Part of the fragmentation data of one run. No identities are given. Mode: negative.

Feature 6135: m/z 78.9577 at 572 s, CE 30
78.9578 (100%)

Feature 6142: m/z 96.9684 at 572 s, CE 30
78.9578 (100%)
96.9684 (16%)

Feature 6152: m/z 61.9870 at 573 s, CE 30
61.9870 (100%)

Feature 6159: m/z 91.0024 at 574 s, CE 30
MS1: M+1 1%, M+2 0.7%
50.1231 (100%)
81.9368 (93%)

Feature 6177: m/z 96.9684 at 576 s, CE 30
78.9578 (100%)
96.9684 (16%)

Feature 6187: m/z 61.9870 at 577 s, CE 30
61.9870 (100%)

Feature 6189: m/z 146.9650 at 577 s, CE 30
57.0331 (2%)
61.9870 (100%)
71.0121 (2%)
72.0594 (2%)
85.0281 (11%)
87.0075 (16%)

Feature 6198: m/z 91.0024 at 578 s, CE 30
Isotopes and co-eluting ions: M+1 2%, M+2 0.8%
58.7639 (96%)
63.0735 (95%)
65.2813 (93%)
68.2715 (100%)
87.2467 (93%)
89.2023 (87%)

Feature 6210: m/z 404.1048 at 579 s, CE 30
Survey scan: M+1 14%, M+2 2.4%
61.9870 (100%)

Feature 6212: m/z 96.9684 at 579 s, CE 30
78.9578 (100%)
96.9684 (15%)

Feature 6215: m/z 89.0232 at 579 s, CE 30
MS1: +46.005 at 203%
55.2695 (48%)
74.5498 (37%)
89.0230 (100%)

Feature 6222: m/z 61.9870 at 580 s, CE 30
61.9870 (100%)

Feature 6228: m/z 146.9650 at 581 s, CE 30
57.0200 (2%)
57.0336 (2%)
59.0126 (2%)
61.9870 (100%)
71.0125 (2%)
85.0283 (9%)
87.0077 (14%)
89.9241 (1%)

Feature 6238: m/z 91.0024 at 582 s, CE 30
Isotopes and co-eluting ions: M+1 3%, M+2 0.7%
62.9553 (88%)
64.0047 (85%)
71.0302 (100%)
88.9118 (92%)

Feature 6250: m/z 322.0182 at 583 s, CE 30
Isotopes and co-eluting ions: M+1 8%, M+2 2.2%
56.9840 (3%)
61.9220 (3%)
78.9579 (16%)
96.9684 (100%)
101.0232 (3%)
138.9795 (5%)
168.9893 (3%)
199.0014 (11%)
202.0600 (3%)
255.9505 (3%)
259.0229 (62%)

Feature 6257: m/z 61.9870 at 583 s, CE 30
61.9870 (100%)

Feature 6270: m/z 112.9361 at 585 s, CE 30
62.4277 (1%)
68.9944 (1%)
79.9562 (15%)
112.9361 (100%)

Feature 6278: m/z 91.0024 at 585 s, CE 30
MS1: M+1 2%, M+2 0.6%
53.9824 (75%)
63.4459 (83%)
69.7626 (100%)
73.5237 (88%)
76.7365 (84%)

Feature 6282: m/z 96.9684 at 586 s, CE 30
78.9578 (100%)
96.9684 (15%)

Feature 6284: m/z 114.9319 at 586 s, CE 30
71.0125 (13%)
79.9564 (6%)
79.9609 (1%)
81.0525 (1%)
81.9520 (7%)
114.9320 (100%)

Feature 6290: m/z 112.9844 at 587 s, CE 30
63.9611 (3%)
79.9561 (100%)

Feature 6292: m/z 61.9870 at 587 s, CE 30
61.9870 (100%)

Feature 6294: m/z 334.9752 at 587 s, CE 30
62.9309 (3%)
78.9580 (3%)
101.0233 (6%)
112.9361 (75%)
131.0814 (32%)
152.9944 (25%)
154.9993 (16%)
173.1036 (100%)
219.1695 (6%)
243.0165 (7%)
245.1257 (13%)

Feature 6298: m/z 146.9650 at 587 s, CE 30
57.0334 (2%)
59.0124 (1%)
61.9870 (100%)
85.0281 (9%)
87.0077 (11%)
90.1192 (1%)
90.9329 (1%)
128.1516 (1%)

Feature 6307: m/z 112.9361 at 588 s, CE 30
58.1367 (1%)
79.9562 (15%)
86.1701 (1%)
112.9361 (100%)

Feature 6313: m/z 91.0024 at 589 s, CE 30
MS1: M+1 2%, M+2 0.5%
60.1171 (85%)
77.2127 (100%)
79.4784 (88%)

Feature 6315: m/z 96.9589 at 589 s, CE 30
78.9578 (100%)
79.9561 (2%)
96.9589 (40%)

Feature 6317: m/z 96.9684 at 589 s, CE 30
78.9578 (100%)
79.9559 (2%)
96.9683 (15%)

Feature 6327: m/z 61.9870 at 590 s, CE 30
61.9870 (100%)

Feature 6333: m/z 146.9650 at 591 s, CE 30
59.0125 (2%)
61.9870 (100%)
85.0282 (6%)
87.0075 (13%)
129.0185 (1%)

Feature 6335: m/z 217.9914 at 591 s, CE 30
61.9872 (2%)
71.0127 (2%)
115.0025 (14%)
133.0132 (100%)
171.8862 (2%)

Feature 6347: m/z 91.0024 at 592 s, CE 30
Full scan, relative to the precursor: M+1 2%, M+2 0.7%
56.2046 (100%)
56.7198 (97%)

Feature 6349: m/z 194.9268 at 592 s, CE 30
96.9589 (100%)
194.9271 (2%)

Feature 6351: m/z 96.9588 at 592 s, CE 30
79.9561 (6%)
96.9589 (100%)

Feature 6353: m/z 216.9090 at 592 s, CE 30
96.9589 (100%)
216.9091 (5%)

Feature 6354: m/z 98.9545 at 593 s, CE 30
81.9519 (5%)
98.9548 (100%)

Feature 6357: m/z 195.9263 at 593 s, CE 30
96.9589 (100%)
97.9579 (77%)
195.9268 (3%)

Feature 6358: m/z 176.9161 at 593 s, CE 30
96.9589 (100%)
176.9154 (4%)

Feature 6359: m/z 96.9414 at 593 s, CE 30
79.9561 (100%)

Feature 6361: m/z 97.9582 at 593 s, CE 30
80.9555 (6%)
97.9579 (100%)

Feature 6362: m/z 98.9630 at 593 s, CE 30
81.9519 (30%)
81.9606 (4%)
98.9630 (100%)

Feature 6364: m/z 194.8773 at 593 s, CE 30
96.9589 (100%)

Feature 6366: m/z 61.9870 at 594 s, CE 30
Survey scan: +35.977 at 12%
61.9870 (100%)

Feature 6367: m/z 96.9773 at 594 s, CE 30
79.9561 (100%)

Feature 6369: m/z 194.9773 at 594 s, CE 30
96.9589 (100%)

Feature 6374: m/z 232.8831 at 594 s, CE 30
96.9589 (100%)
152.9172 (1%)

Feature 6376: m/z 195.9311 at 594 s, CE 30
96.9589 (100%)
97.9579 (76%)

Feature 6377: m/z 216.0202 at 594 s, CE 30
76.1674 (58%)
94.5009 (67%)
96.9589 (100%)
119.8274 (58%)
136.5705 (69%)
140.6115 (69%)
209.3407 (67%)

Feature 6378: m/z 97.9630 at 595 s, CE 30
80.9552 (100%)
80.9603 (28%)

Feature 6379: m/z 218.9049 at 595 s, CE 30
79.9087 (1%)
96.9589 (100%)
98.9548 (90%)
98.9630 (16%)
153.0121 (1%)
218.9056 (11%)

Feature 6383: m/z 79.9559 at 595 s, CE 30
63.7645 (5%)
73.8061 (5%)
78.1059 (5%)
79.9561 (100%)

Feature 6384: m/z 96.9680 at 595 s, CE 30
78.9577 (16%)
79.9560 (100%)

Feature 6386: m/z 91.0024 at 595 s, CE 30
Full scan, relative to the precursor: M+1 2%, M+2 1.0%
53.4720 (85%)
85.6175 (100%)

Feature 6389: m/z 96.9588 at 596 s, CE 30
78.9580 (1%)
79.9561 (6%)
96.9589 (100%)

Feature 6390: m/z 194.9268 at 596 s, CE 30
96.9589 (100%)
194.9270 (1%)

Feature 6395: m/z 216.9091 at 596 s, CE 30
96.9589 (100%)
216.9094 (5%)

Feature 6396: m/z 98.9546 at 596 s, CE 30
81.9519 (5%)
98.9548 (100%)

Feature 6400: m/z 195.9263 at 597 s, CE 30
75.0075 (5%)
76.0109 (2%)
96.9589 (100%)
97.9579 (81%)
103.9191 (3%)
130.0220 (2%)
151.8965 (2%)
195.9276 (2%)

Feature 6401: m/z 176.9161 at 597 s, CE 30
78.9576 (1%)
96.9589 (100%)
176.9165 (5%)

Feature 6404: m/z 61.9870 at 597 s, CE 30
61.9870 (100%)

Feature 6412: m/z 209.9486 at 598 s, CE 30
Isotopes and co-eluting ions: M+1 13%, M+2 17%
61.9870 (100%)
209.9486 (76%)

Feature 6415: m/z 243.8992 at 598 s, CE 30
61.9870 (100%)
151.9128 (2%)
175.9680 (1%)
197.9060 (45%)
197.9267 (2%)
243.8994 (45%)

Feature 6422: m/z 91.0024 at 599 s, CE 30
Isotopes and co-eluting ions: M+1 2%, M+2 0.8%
73.6106 (100%)
85.6218 (98%)

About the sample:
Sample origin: Arabidopsis thaliana
Instrument: Thermo Q Exactive HF hybrid Orbitrap
Sample: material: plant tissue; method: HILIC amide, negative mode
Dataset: Arabidopsis Nit1 knockout metabolomics
Repository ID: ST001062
